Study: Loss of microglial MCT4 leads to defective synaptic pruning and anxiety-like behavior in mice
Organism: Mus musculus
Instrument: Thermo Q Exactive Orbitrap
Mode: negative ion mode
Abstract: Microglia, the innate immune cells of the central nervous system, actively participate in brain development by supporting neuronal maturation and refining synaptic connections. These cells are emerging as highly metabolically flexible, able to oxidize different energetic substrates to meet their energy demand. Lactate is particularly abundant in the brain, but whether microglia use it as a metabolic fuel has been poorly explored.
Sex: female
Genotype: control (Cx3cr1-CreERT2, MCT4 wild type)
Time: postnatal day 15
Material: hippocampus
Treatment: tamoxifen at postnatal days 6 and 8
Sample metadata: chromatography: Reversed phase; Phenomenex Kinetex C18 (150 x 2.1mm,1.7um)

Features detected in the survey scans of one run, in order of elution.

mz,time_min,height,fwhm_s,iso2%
344.841,0.83,1.5e4,3,-
272.901,0.83,1.5e4,3,-
184.925,0.83,1.4e4,3,-
318.885,0.83,1.4e4,3,-
238.916,0.83,1.4e4,3,-
240.874,0.83,1.3e4,2,-
268.870,0.83,1.2e4,4,-
286.916,0.83,1.2e4,4,-
374.831,0.83,1.1e4,2,-
198.923,0.83,9.7e3,3,-
206.928,0.84,8.0e4,4,-
166.935,0.84,5.5e4,5,-
192.957,0.84,5.5e4,6,-
182.909,0.84,5.0e4,4,-
238.859,0.84,4.7e4,3,-
358.799,0.84,3.1e4,3,-
172.986,0.84,2.7e4,4,-
292.827,0.84,2.5e4,3,-
326.851,0.84,2.1e4,4,-
180.930,0.84,2.0e4,7,-
224.901,0.84,1.8e4,3,-
266.892,0.84,1.8e4,3,-
216.897,0.84,1.8e4,4,-
162.946,0.84,1.7e4,3,-
228.064,0.84,1.6e4,8,-
420.799,0.84,1.3e4,3,-
398.792,0.84,1.3e4,3,-
198.074,0.84,1.2e4,3,-
306.847,0.84,1.2e4,2,-
404.825,0.84,1.0e4,2,-
358.856,0.84,9.7e3,2,-
211.060,0.84,8.8e3,3,-
164.977,0.84,7.9e3,4,-
204.912,0.85,8.0e4,5,-
260.880,0.85,7.5e4,4,-
276.853,0.85,7.2e4,3,-
180.951,0.85,6.9e4,4,-
342.825,0.85,3.9e4,3,-
320.843,0.85,3.4e4,3,-
244.905,0.85,3.2e4,4,-
222.885,0.85,3.2e4,4,-
336.817,0.85,2.3e4,3,-
214.939,0.85,2.2e4,5,-
200.923,0.85,2.0e4,4,-
157.012,0.85,2.0e4,3,-
278.852,0.85,1.6e4,3,-
254.874,0.85,1.6e4,4,-
304.869,0.85,1.5e4,3,-
210.881,0.85,1.4e4,3,-
188.938,0.85,1.4e4,5,-
214.048,0.85,1.3e4,4,-
270.849,0.85,1.3e4,4,-
262.878,0.85,1.2e4,3,-
90.026,0.85,1.1e4,34,-
125.009,0.85,1.1e4,7,-
187.119,0.85,9.9e3,3,-
86.984,0.85,9.7e3,2,-
210.850,0.85,7.3e3,2,-
108.995,0.85,7.2e3,3,-
344.823,0.85,6.2e3,2,-
178.933,0.86,8.4e4,4,-
198.904,0.86,6.9e4,4,-
182.930,0.86,6.7e4,5,-
72.968,0.86,5.8e4,6,-
178.941,0.86,4.3e4,10,-
138.940,0.86,4.2e4,5,-
150.946,0.86,3.6e4,8,-
188.902,0.86,2.9e4,3,-
184.001,0.86,2.7e4,7,-
118.956,0.86,2.6e4,6,-
172.928,0.86,2.5e4,5,-
230.913,0.86,2.5e4,5,-
95.984,0.86,2.4e4,7,-
134.924,0.86,2.4e4,4,-
154.914,0.86,2.1e4,4,-
256.863,0.86,1.9e4,4,-
232.892,0.86,1.6e4,5,-
174.917,0.86,1.4e4,5,-
232.902,0.86,1.4e4,4,-
122.966,0.86,1.4e4,6,-
216.918,0.86,1.4e4,5,-
194.102,0.86,1.3e4,6,-
190.891,0.86,1.3e4,3,-
272.837,0.86,1.2e4,3,-
272.970,0.86,1.2e4,5,-
168.017,0.86,1.2e4,4,-
183.017,0.86,1.1e4,4,-
153.066,0.86,1.1e4,5,-
166.956,0.86,1.0e4,4,-
134.915,0.86,1.0e4,6,-
118.050,0.86,1.0e4,6,-
300.964,0.86,1.0e4,7,-
320.834,0.86,9.5e3,3,-
223.963,0.86,9.0e3,5,-
240.890,0.86,8.6e3,4,-
239.967,0.86,8.5e3,4,-
223.973,0.86,8.1e3,5,-
294.855,0.86,8.1e3,4,-
154.883,0.86,8.0e3,5,-
208.985,0.86,7.8e3,7,-
